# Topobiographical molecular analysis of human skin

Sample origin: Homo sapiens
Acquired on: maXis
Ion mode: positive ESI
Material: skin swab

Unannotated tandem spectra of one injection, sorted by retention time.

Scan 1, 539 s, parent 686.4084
111.0430 [416] 127.0695 [383] 137.1265 [416] 175.0129 [400] 209.1176 [433]
214.1501 [400] 233.0788 [999] 267.1525 [433] 289.2218 [383] 301.2217 [450]
319.7269 [416] 331.2511 [533] 341.2106 [383] 373.2367 [383] 386.1605 [383]
406.8034 [400] 421.3306 [383] 425.3927 [383] 441.2070 [533] 665.4652 [533]
666.4660 [716] 683.4852 [483]

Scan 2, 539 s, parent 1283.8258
495.2916 [22] 616.4844 [27] 621.4318 [999] 622.4368 [351] 623.4382 [116]

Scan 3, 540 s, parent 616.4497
101.0582 [138] 111.0425 [225] 115.1105 [166] 129.0534 [466] 173.1505 [201]
201.1096 [288] 255.1930 [695] 256.1974 [213] 327.2512 [825] 328.2573 [166]
329.1563 [494] 329.2568 [142] 337.1037 [265] 345.2592 [332] 437.2948 [162]
455.2982 [391] 473.3073 [458] 474.3132 [332] 599.4518 [999] 600.4568 [407]
601.4579 [205] 614.5358 [146]

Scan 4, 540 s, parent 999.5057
173.1531 [34] 297.0411 [45] 337.1030 [999] 338.1065 [305] 339.1061 [44]
440.2013 [24] 545.3893 [37] 663.4437 [23] 664.4528 [33] 681.4626 [23]
685.4357 [157] 686.4406 [90] 687.4416 [33]

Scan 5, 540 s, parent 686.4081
111.0410 [575] 133.0849 [724] 151.1063 [599] 157.1218 [624] 161.1260 [699]
187.1413 [674] 214.1618 [799] 217.0753 [575] 233.0806 [624] 244.1363 [699]
265.0978 [624] 267.1567 [624] 303.1988 [999] 367.2118 [599] 442.2040 [749]
507.3814 [599] 601.4713 [749] 605.4496 [599] 609.3962 [724] 666.4664 [749]
669.2463 [624] 684.6232 [699]

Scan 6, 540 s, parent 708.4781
232.1836 [37] 243.1092 [38] 280.2547 [32] 307.1115 [44] 327.0746 [107]
337.1003 [34] 352.1902 [34] 365.1347 [999] 366.1370 [175] 367.1359 [82]
383.1398 [183] 384.1432 [70] 439.2016 [132] 440.2080 [79] 495.2661 [100]
496.2653 [46] 517.3901 [45] 621.4240 [49] 663.4557 [175] 664.4559 [100]
665.4630 [54] 706.6090 [40]

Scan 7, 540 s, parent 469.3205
96.0906 [48] 109.1032 [60] 133.0941 [63] 135.0716 [60] 159.1147 [33]
175.0150 [999] 176.0177 [60] 177.1273 [58] 185.1178 [65] 193.0218 [263]
194.0246 [60] 195.1352 [80] 211.0744 [55] 250.9050 [50] 287.8407 [53]
315.1695 [160] 375.9650 [53] 433.3603 [48] 455.3260 [198] 456.3166 [55]
466.5361 [48] 467.3657 [48]

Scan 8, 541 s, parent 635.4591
115.1119 [233] 117.0891 [213] 159.1310 [233] 173.1500 [359] 185.1156 [223]
232.1958 [233] 233.1768 [233] 283.1647 [223] 290.2170 [223] 323.2908 [233]
337.1039 [767] 338.1066 [272] 411.3597 [301] 559.3757 [233] 626.9792 [999]
627.4731 [611] 627.9739 [330] 629.4445 [223] 632.4689 [233] 632.5694 [330]
633.4645 [281] 633.5358 [408]

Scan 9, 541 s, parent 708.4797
298.7462 [43] 327.0807 [68] 327.7508 [40] 337.1005 [45] 365.1338 [999]
365.2070 [56] 365.7885 [40] 366.1368 [322] 367.1354 [79] 368.1384 [59]
383.1403 [146] 384.1411 [60] 394.7403 [40] 439.2003 [194] 440.2025 [51]
495.2690 [122] 496.2660 [77] 621.4349 [67] 622.4377 [43] 663.4484 [122]
664.4524 [65] 706.6127 [48]

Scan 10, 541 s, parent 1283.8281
365.1329 [36] 419.3134 [22] 495.2943 [31] 619.5439 [21] 621.4315 [999]
621.5304 [22] 622.4361 [458] 623.4376 [112] 663.4526 [21]

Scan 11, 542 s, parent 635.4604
115.1111 [453] 117.0874 [234] 173.1518 [999] 174.1549 [206] 231.1927 [361]
233.1726 [347] 272.1989 [206] 283.2607 [312] 291.2071 [255] 321.1576 [213]
327.7625 [213] 337.1042 [971] 338.1046 [248] 441.2983 [276] 626.9775 [588]
627.4810 [475] 627.9860 [404] 628.4679 [262] 629.4610 [241] 629.9741 [206]
633.4622 [333] 633.5392 [262]

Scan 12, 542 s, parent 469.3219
90.9802 [65] 141.1696 [65] 151.0208 [50] 175.0151 [999] 176.0130 [164]
193.0242 [105] 196.1433 [55] 201.1337 [70] 222.0332 [60] 233.0780 [55]
250.8954 [55] 255.2379 [62] 261.1157 [50] 262.1126 [60] 315.1725 [224]
315.2421 [47] 329.1809 [125] 331.1860 [47] 332.9322 [47] 403.1665 [77]
409.1687 [55] 455.3519 [55]

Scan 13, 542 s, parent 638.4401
115.1111 [139] 117.0897 [85] 173.1499 [143] 231.1891 [85] 233.1718 [52]
272.7010 [52] 301.2148 [66] 309.2837 [59] 325.1960 [76] 337.0982 [205]
338.0998 [57] 365.1307 [60] 599.4603 [60] 626.9756 [153] 627.4762 [182]
627.9736 [68] 628.4845 [66] 629.4484 [170] 629.9518 [77] 635.4858 [914]
635.9891 [999] 636.4904 [453]

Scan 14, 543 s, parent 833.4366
129.0562 [51] 129.0765 [51] 173.1583 [47] 221.9650 [47] 243.8350 [47]
270.2442 [45] 276.2319 [43] 286.2809 [43] 365.1348 [999] 366.1400 [248]
367.1328 [77] 399.3313 [61] 441.2982 [61] 443.3098 [47] 445.2528 [43]
483.3728 [43] 491.3388 [45] 519.3603 [203] 520.4152 [47] 577.1187 [55]
828.6117 [45] 831.1088 [51]

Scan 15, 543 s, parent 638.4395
115.1103 [177] 117.0901 [114] 173.1523 [224] 174.1563 [47] 175.1310 [138]
231.1916 [78] 233.1723 [48] 269.7173 [48] 298.7358 [49] 311.2161 [65]
325.2022 [47] 327.7595 [70] 337.1055 [64] 626.9736 [209] 627.4776 [137]
627.9776 [121] 629.4516 [141] 629.9520 [79] 630.4598 [76] 635.4872 [999]
635.9913 [873] 636.4890 [495]

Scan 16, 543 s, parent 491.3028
101.0925 [967] 135.1154 [645] 175.0128 [741] 176.0200 [902] 251.0559 [612]
264.1700 [676] 328.2616 [676] 337.0973 [612] 337.1516 [999] 338.1069 [612]
351.1758 [806] 353.0743 [548] 367.9853 [676] 392.3181 [612] 449.3776 [612]
477.3766 [645] 489.4492 [419]

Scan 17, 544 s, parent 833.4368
95.0817 [38] 110.8922 [39] 173.1540 [51] 175.0154 [48] 177.1233 [44]
233.1660 [41] 235.1404 [39] 262.2090 [44] 297.2768 [44] 338.0988 [55]
365.1336 [999] 366.1346 [290] 367.1407 [108] 400.3449 [43] 406.9556 [39]
507.4258 [39] 519.3589 [50] 520.3641 [80] 563.4950 [46] 580.1266 [46]
652.5786 [53] 831.5938 [51]

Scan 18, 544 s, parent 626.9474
115.1091 [381] 117.0883 [247] 173.1523 [999] 174.1513 [257] 175.1325 [166]
231.1938 [485] 233.1747 [395] 269.7166 [419] 270.2133 [219] 289.2370 [152]
298.7380 [395] 301.2183 [157] 327.7578 [176] 328.2566 [147] 365.1383 [247]
415.3384 [147] 463.3550 [195] 485.3529 [176] 623.4391 [628] 624.4424 [171]
624.5647 [147] 625.1335 [195]

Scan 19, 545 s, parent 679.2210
109.0637 [29] 173.1531 [30] 214.1530 [43] 261.1090 [104] 327.0768 [68]
328.0755 [45] 337.1035 [331] 338.1054 [114] 365.1345 [999] 366.1355 [230]
367.1372 [29] 383.1373 [105] 439.2025 [96] 440.2078 [49] 495.2635 [34]
645.0182 [41] 663.4502 [138] 664.4511 [85] 664.7072 [31] 675.4708 [34]
676.5950 [29] 677.5883 [40]

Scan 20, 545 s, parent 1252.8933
115.0722 [500] 115.1091 [999] 117.0900 [904] 173.1543 [809] 174.1552 [476]
200.8577 [523] 216.9202 [595] 232.2928 [547] 260.8943 [476] 315.1718 [547]
370.7177 [666] 407.2891 [523] 462.9276 [547] 591.4643 [476] 599.7078 [523]
617.4376 [476] 670.9039 [523] 788.5199 [500] 838.5486 [523] 929.8871 [476]
1113.9696 [476] 1250.4960 [523]

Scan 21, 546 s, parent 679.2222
153.0728 [41] 174.1567 [55] 175.1314 [44] 214.1532 [52] 233.1693 [54]
261.1093 [93] 262.1056 [58] 327.0718 [49] 337.1031 [724] 338.1052 [148]
344.1663 [52] 365.1356 [999] 366.1376 [266] 367.1332 [64] 383.1477 [62]
439.2016 [115] 495.2791 [57] 607.3934 [46] 663.4542 [70] 664.4503 [94]
675.6552 [46] 677.4528 [54]

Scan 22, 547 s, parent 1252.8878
115.1111 [999] 117.0881 [284] 118.0903 [284] 123.9425 [259] 132.9886 [259]
159.1410 [247] 173.1516 [616] 175.1261 [284] 231.1933 [703] 347.2766 [395]
357.2641 [284] 388.3474 [247] 407.2929 [271] 563.2191 [259] 573.3568 [271]
678.4587 [247] 697.5290 [271] 706.7219 [247] 708.3719 [259] 722.5974 [284]
1240.5459 [296] 1250.9430 [432]

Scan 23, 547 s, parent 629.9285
115.1098 [535] 117.0900 [262] 173.1514 [949] 174.1557 [276] 175.1292 [215]
214.1525 [252] 231.1929 [424] 233.1718 [320] 243.1760 [299] 269.7179 [380]
272.1978 [286] 283.2600 [205] 289.2365 [232] 298.7354 [219] 301.2150 [232]
309.2800 [232] 347.2736 [195] 463.3655 [202] 626.7797 [235] 626.9728 [905]
627.4771 [999] 627.9738 [834]

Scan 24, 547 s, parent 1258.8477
115.1105 [320] 117.0856 [168] 173.1558 [320] 174.1514 [175] 175.1287 [168]
231.1971 [160] 302.3063 [152] 307.2697 [198] 315.1646 [191] 335.1744 [168]
337.0862 [152] 359.2623 [214] 414.2639 [168] 597.8297 [168] 622.4469 [206]
675.5050 [168] 902.9124 [160] 972.8719 [152] 1212.2784 [160] 1253.9520 [999]
1254.9453 [778] 1255.9496 [557]

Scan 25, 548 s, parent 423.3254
101.0964 [666] 107.0835 [717] 128.1496 [538] 135.0020 [666] 143.0988 [487]
195.1197 [769] 244.2260 [564] 251.0379 [640] 257.2520 [538] 283.2409 [512]
326.2508 [538] 337.1022 [538] 338.1063 [435] 365.1306 [769] 366.1337 [999]
377.3302 [538] 406.3297 [538] 421.3229 [692]

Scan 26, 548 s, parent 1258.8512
115.1095 [218] 117.0918 [227] 203.0553 [201] 261.1070 [227] 309.2728 [176]
337.1002 [260] 341.8898 [185] 365.1329 [185] 397.1090 [210] 570.7213 [176]
575.2996 [176] 599.5068 [185] 653.8533 [235] 657.3557 [185] 736.1643 [176]
785.4635 [185] 793.7821 [176] 989.5352 [176] 1253.9420 [982] 1254.9456 [999]
1255.9540 [579] 1256.9497 [915]

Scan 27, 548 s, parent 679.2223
109.1009 [28] 115.1082 [24] 161.0046 [25] 196.1013 [31] 205.1885 [25]
244.9722 [32] 261.1077 [55] 269.7178 [25] 281.2469 [24] 284.2088 [27]
327.7572 [30] 337.1015 [480] 338.1076 [134] 356.7863 [28] 365.1336 [999]
366.1352 [191] 367.1375 [77] 369.7949 [24] 395.3510 [24] 663.4487 [63]
675.4849 [30] 677.4146 [29]

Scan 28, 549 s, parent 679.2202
261.1104 [47] 337.1027 [509] 338.1062 [74] 365.1330 [999] 366.1367 [181]
367.1408 [72] 383.1317 [27] 440.1923 [21] 640.4411 [23] 663.4584 [64]

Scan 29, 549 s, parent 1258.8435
115.1117 [222] 183.1322 [222] 267.1482 [232] 269.8652 [202] 282.8367 [222]
283.2615 [242] 299.2340 [202] 353.0862 [212] 363.1086 [222] 363.1747 [232]
365.1471 [222] 441.0884 [202] 578.5095 [232] 608.4413 [202] 616.6518 [202]
813.6777 [202] 1253.9309 [999] 1254.9442 [807] 1255.8618 [222] 1255.9525 [847]
1256.8802 [353] 1256.9666 [293]

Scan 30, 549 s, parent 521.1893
105.0346 [426] 153.0506 [352] 177.0916 [370] 197.8651 [518] 207.0327 [444]
212.1589 [407] 237.1570 [444] 243.0998 [388] 261.1125 [592] 283.1711 [352]
321.1121 [333] 337.1422 [407] 363.1677 [444] 366.1533 [352] 383.2706 [388]
385.1060 [407] 433.9315 [407] 477.3031 [759] 478.3127 [518] 518.3899 [388]
519.4157 [999] 519.4650 [444]

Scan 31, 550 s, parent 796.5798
96.0867 [83] 97.1009 [96] 101.0966 [96] 105.0322 [86] 111.0431 [93]
112.0847 [83] 123.1139 [117] 141.1107 [110] 148.9537 [93] 159.1310 [86]
186.9239 [90] 201.0873 [134] 227.1999 [999] 228.2025 [193] 233.0692 [86]
255.1940 [162] 337.1027 [158] 365.1318 [324] 407.3172 [83] 518.0418 [90]
793.6538 [124] 794.6542 [86]

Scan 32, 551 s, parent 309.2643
95.0818 [785] 135.0786 [678] 163.1031 [714] 229.1852 [714] 267.1192 [999]

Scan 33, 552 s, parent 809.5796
115.1120 [63] 163.0742 [69] 173.1518 [88] 175.1295 [86] 199.1622 [51]
233.1754 [51] 279.9488 [49] 283.2604 [157] 292.2119 [51] 337.1039 [98]
345.1481 [55] 365.1348 [999] 366.1374 [190] 380.9547 [59] 441.3226 [57]
449.3579 [161] 465.3234 [137] 465.3736 [57] 466.3774 [96] 801.5948 [55]
807.2224 [55] 807.5288 [80]

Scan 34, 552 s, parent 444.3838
141.1627 [23] 145.1193 [102] 149.0218 [21] 163.1280 [39] 265.2537 [45]
309.2772 [999] 310.2787 [246] 311.2863 [28] 312.2950 [22] 427.3788 [112]
428.3772 [27]

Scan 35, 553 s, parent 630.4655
115.1097 [164] 129.0554 [189] 173.1524 [210] 215.1220 [197] 255.1920 [151]
281.2466 [139] 283.2606 [327] 309.2757 [222] 337.1025 [306] 341.2674 [999]
342.2714 [516] 353.2137 [113] 359.2791 [248] 451.3018 [155] 470.3122 [126]
487.3261 [260] 488.3376 [118] 611.5547 [130] 613.4653 [701] 614.4662 [189]
627.4846 [164] 628.4601 [139]

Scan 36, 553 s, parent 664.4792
95.0914 [153] 231.1940 [183] 243.2052 [129] 269.2442 [203] 299.1618 [129]
307.7507 [134] 325.1978 [322] 337.1041 [163] 338.1052 [198] 365.1350 [999]
366.1419 [460] 395.3617 [193] 495.2645 [178] 505.4082 [148] 644.5739 [148]
655.9900 [262] 656.4995 [341] 658.9822 [139] 660.0151 [129] 661.5338 [143]
661.6207 [143] 662.5841 [228]

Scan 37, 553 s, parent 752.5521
111.0430 [104] 175.0147 [104] 203.1746 [104] 212.1792 [100] 225.1845 [116]
227.1978 [999] 228.2049 [261] 269.2455 [108] 283.1443 [104] 283.2628 [133]
285.2827 [104] 311.2238 [100] 330.2351 [116] 337.1007 [211] 365.1316 [431]
366.1386 [100] 378.2080 [100] 636.4929 [133] 647.4138 [104] 666.5845 [100]
750.6411 [108] 751.0255 [100]

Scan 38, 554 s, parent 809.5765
115.1086 [47] 117.0900 [44] 163.0733 [42] 173.1514 [86] 175.1444 [32]
210.1568 [33] 243.1570 [32] 283.2615 [79] 284.2658 [51] 313.1981 [33]
337.1059 [79] 338.1010 [49] 343.1544 [110] 360.1749 [33] 365.1336 [999]
366.1378 [193] 367.1408 [40] 803.7401 [33] 805.5723 [33] 806.6140 [42]
807.5194 [36] 807.6142 [36]

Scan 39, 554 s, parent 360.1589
91.0542 [27] 105.0317 [365] 106.0353 [70] 107.9652 [22] 109.9709 [24]
162.9582 [34] 163.0745 [999] 163.9838 [22] 164.0770 [155] 192.9430 [29]
193.0151 [29] 321.1259 [26] 338.8569 [24]

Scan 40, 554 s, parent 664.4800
99.0799 [170] 115.1097 [274] 117.0898 [141] 173.1533 [216] 231.1940 [170]
233.0813 [155] 261.1078 [314] 269.2446 [220] 269.7210 [173] 270.2560 [141]
321.1029 [162] 337.1013 [144] 365.1355 [999] 366.1423 [256] 656.0001 [263]
656.4969 [400] 656.9961 [191] 658.4688 [220] 658.9857 [155] 661.4673 [206]
661.5949 [133] 662.5524 [133]

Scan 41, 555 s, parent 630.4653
101.0595 [125] 111.0435 [99] 129.0558 [85] 215.1266 [91] 216.1297 [67]
255.1933 [208] 281.2463 [87] 282.2459 [77] 283.2590 [163] 337.1079 [63]
341.2674 [999] 342.2712 [121] 343.1819 [63] 359.2772 [93] 469.3115 [65]
487.3253 [228] 611.5540 [65] 613.4681 [392] 614.4703 [192] 615.4812 [67]
627.4868 [81] 628.4949 [87]

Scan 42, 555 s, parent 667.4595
115.1113 [60] 117.0912 [77] 173.1524 [114] 231.1965 [68] 233.1776 [41]
234.1745 [46] 289.2337 [60] 298.7435 [52] 325.2051 [75] 327.7586 [41]
339.2276 [41] 365.1318 [83] 366.1393 [71] 467.8651 [42] 572.5586 [41]
656.0035 [110] 656.4972 [76] 656.9975 [112] 658.4808 [58] 664.5101 [999]
665.0118 [918] 665.5132 [325]

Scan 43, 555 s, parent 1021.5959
111.1104 [431] 163.0755 [470] 195.1289 [509] 232.8966 [431] 309.1902 [529]
495.2696 [705] 505.3292 [470] 549.3393 [685] 666.4547 [470] 687.4750 [450]
695.4039 [999] 696.3993 [607] 703.4999 [509] 749.4412 [744] 796.2577 [450]
828.8945 [450] 850.6551 [470] 895.4986 [450] 896.5020 [568] 930.6530 [490]
1018.6503 [529] 1018.7057 [509]

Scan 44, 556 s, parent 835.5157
99.0444 [396] 151.0970 [396] 165.1257 [430] 177.0922 [430] 220.0623 [413]
241.0868 [396] 276.2130 [413] 336.1479 [465] 337.1058 [620] 338.1301 [500]
342.2739 [603] 365.1372 [430] 366.1347 [413] 381.1185 [551] 415.1882 [465]
423.3259 [500] 563.3555 [671] 661.3459 [430] 709.4177 [999] 710.4200 [637]
832.6027 [620] 833.5369 [913]

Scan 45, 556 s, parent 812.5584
115.1095 [60] 117.0891 [48] 118.0937 [34] 129.0544 [46] 173.1528 [118]
174.1564 [40] 175.1292 [76] 231.1938 [37] 233.1741 [73] 284.2659 [35]
327.2479 [58] 337.1006 [58] 365.1348 [999] 366.1405 [264] 367.1426 [44]
455.3278 [61] 536.4802 [41] 801.1034 [56] 809.6179 [343] 809.7137 [37]
810.1182 [324] 810.6256 [183]

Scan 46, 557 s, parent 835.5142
145.0654 [293] 157.1209 [293] 186.1227 [346] 191.0700 [306] 272.1878 [400]
328.2474 [400] 337.1008 [533] 356.0662 [306] 365.1330 [999] 366.1382 [426]
418.3081 [346] 437.1930 [333] 496.2872 [599] 551.7136 [306] 563.3524 [373]
580.8455 [306] 607.9883 [306] 651.4824 [333] 669.4659 [413] 670.4297 [333]
710.4064 [812] 832.5942 [599]

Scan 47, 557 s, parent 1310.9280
115.0721 [444] 115.1091 [444] 127.1525 [422] 173.1547 [511] 217.1808 [511]
321.1149 [511] 366.1305 [999] 369.0542 [444] 412.1058 [555] 455.8408 [555]
473.1770 [422] 575.5009 [489] 635.4410 [377] 670.4503 [422] 690.4268 [422]
748.7553 [511] 792.6300 [422] 840.5989 [422] 918.1561 [422] 1247.5370 [422]
1264.4756 [422] 1276.9917 [466]

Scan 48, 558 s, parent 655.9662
115.1090 [459] 117.0889 [295] 173.1520 [999] 174.1557 [230] 214.1543 [303]
231.1930 [616] 233.1734 [222] 269.7159 [605] 272.1931 [248] 289.2346 [190]
291.2126 [182] 298.7402 [624] 301.2165 [211] 327.7631 [244] 328.2662 [244]
338.1062 [354] 356.7780 [219] 401.2337 [201] 405.3280 [252] 414.8344 [171]
653.4941 [219] 653.5311 [292]

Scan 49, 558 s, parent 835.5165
105.0321 [393] 135.1201 [442] 186.1308 [393] 187.0732 [377] 207.1042 [377]
209.1320 [410] 247.0525 [410] 253.2881 [393] 255.1584 [393] 261.1189 [541]
359.2658 [459] 360.2576 [442] 395.3682 [426] 426.3158 [393] 493.1252 [442]
495.2926 [688] 509.3018 [672] 709.4096 [999] 831.6064 [492] 831.6705 [442]
832.6068 [541] 833.5895 [802]

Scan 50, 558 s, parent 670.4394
115.1108 [30] 173.1519 [61] 214.1531 [21] 231.1928 [24] 365.1313 [30]
429.2784 [29] 658.4741 [38] 658.9761 [38] 659.4733 [36] 666.9871 [999]
667.4891 [873] 667.9910 [530] 668.4899 [155]

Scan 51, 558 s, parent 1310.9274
115.1112 [891] 117.0877 [594] 173.1553 [648] 185.1042 [594] 225.0413 [621]
321.2253 [567] 337.0937 [999] 419.7242 [675] 448.3205 [594] 505.3769 [594]
531.7973 [540] 550.4533 [567] 551.3166 [783] 611.1886 [621] 641.4884 [540]
648.4866 [540] 665.8096 [567] 738.4218 [567] 761.5613 [621] 1016.9352 [594]
1306.0063 [567] 1308.9420 [621]

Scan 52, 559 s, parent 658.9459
115.1462 [501] 117.1256 [285] 173.2069 [512] 175.1861 [314] 214.2233 [180]
231.2654 [544] 233.2464 [458] 240.7744 [202] 243.2510 [220] 251.2609 [155]
269.8048 [335] 289.3252 [198] 298.8380 [263] 299.3399 [299] 327.8605 [296]
330.8459 [220] 356.8963 [159] 359.3753 [184] 365.2479 [234] 656.2043 [645]
656.7015 [999] 657.2057 [642]

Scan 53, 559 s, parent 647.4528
115.1443 [135] 117.1275 [81] 173.2016 [83] 175.1884 [53] 214.2311 [55]
234.2493 [63] 235.2699 [53] 261.1883 [67] 270.3036 [59] 291.3079 [103]
295.3463 [71] 337.2089 [999] 338.2115 [69] 339.4057 [57] 344.3525 [103]
365.2490 [73] 644.6999 [85] 644.7474 [53] 644.7903 [123] 645.0145 [53]
645.6556 [140] 645.7877 [63]

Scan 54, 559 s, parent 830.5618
101.0885 [760] 111.0774 [676] 115.1491 [281] 313.3712 [281] 341.3755 [416]
365.2510 [999] 495.4482 [291] 542.5455 [302] 544.4580 [375] 559.5608 [364]
563.5363 [291] 670.1611 [312] 687.6609 [468] 709.6322 [770] 745.8502 [291]
813.8231 [739] 815.8456 [291] 827.4229 [375] 827.9022 [437] 828.3846 [573]
828.8342 [291] 828.8882 [364]

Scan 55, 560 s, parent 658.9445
115.1469 [311] 173.2081 [794] 185.1871 [137] 214.2149 [167] 231.2651 [364]
233.2477 [182] 240.7702 [190] 243.2490 [220] 269.3331 [230] 269.8003 [233]
270.3045 [139] 289.3262 [142] 298.8350 [170] 299.3347 [159] 301.3101 [212]
327.8645 [152] 356.8912 [142] 365.2473 [291] 417.4288 [154] 656.2043 [764]
656.7031 [999] 657.2087 [470]

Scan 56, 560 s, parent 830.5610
111.0790 [459] 129.0955 [609] 141.1671 [344] 215.1937 [368] 267.2297 [390]
309.3779 [322] 341.3772 [999] 356.9000 [344] 365.2498 [413] 366.2526 [344]
381.3935 [425] 541.5450 [425] 563.5464 [344] 613.1095 [310] 687.6505 [482]
709.6396 [390] 813.8251 [356] 814.8229 [643] 815.8279 [368] 827.9146 [390]
828.3793 [482] 828.8792 [769]

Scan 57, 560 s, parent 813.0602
115.1464 [230] 117.1263 [136] 173.2063 [258] 175.1868 [91] 231.2646 [101]
233.2463 [77] 283.3532 [47] 313.2928 [42] 337.2102 [123] 365.2490 [370]
366.2559 [151] 367.2604 [72] 369.3777 [54] 499.4928 [77] 499.5323 [51]
500.5005 [45] 771.7029 [49] 809.8711 [813] 810.3712 [999] 810.8710 [528]
811.0551 [45] 811.3740 [330]

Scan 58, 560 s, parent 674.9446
115.1438 [46] 123.1529 [58] 135.1583 [46] 163.1246 [60] 231.2703 [60]
255.3100 [226] 281.3345 [94] 283.3494 [67] 337.2081 [520] 337.3591 [44]
343.2647 [56] 365.2495 [999] 366.2555 [58] 421.3867 [42] 589.6473 [76]
605.6435 [49] 629.6049 [46] 668.0494 [44] 671.1802 [233] 671.6876 [265]
671.7332 [53] 672.1870 [83]

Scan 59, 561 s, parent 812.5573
115.1093 [117] 117.0888 [79] 157.1223 [50] 173.1537 [67] 175.1288 [57]
231.1937 [46] 233.1759 [60] 283.2632 [69] 289.2370 [75] 337.1021 [60]
365.1354 [152] 366.1381 [52] 385.7973 [37] 499.3330 [41] 601.4271 [34]
801.6028 [55] 802.1006 [35] 804.0850 [34] 808.6758 [43] 809.6150 [969]
810.1177 [999] 810.6189 [575]

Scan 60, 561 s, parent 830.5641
101.0567 [459] 111.0425 [918] 129.0517 [810] 255.1981 [554] 291.2205 [445]
296.2772 [378] 341.2677 [837] 365.1347 [770] 415.2285 [527] 488.3414 [445]
495.2902 [540] 541.3644 [432] 542.3677 [486] 563.3461 [351] 669.4236 [432]
687.4297 [999] 709.4061 [351] 813.5806 [419] 814.5903 [432] 826.6600 [351]
828.1401 [473] 828.6390 [716]

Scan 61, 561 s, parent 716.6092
105.0291 [230] 135.1110 [133] 157.1285 [160] 177.0889 [545] 191.1719 [133]
241.2175 [128] 243.1776 [133] 261.1061 [395] 268.9648 [133] 279.2277 [133]
281.2441 [999] 282.2468 [459] 296.2635 [128] 308.2640 [128] 313.3076 [128]
377.1928 [288] 378.1993 [150] 477.8858 [128] 577.4539 [133] 700.3468 [128]
713.5541 [133] 714.5334 [139]

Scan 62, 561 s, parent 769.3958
111.0411 [59] 117.0926 [59] 173.1507 [117] 177.0833 [64] 215.1407 [59]
231.1892 [95] 231.2184 [121] 233.1764 [83] 281.1977 [62] 289.2424 [67]
330.2391 [67] 337.1013 [999] 338.1035 [185] 357.2831 [62] 365.1411 [100]
495.2253 [62] 513.3961 [62] 588.5331 [81] 621.4359 [83] 669.9724 [71]
757.5342 [64] 767.6167 [74]

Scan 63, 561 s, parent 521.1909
98.9868 [589] 105.0343 [564] 116.0489 [512] 162.9737 [538] 163.0740 [717]
167.0548 [512] 185.1153 [615] 190.9026 [640] 260.8559 [589] 284.3000 [564]
322.1743 [512] 323.2927 [589] 337.0971 [666] 365.1311 [999] 386.8915 [512]
419.4071 [589] 475.3553 [538] 478.3217 [846] 480.8240 [512] 481.2775 [564]
487.4207 [512] 519.4062 [640]
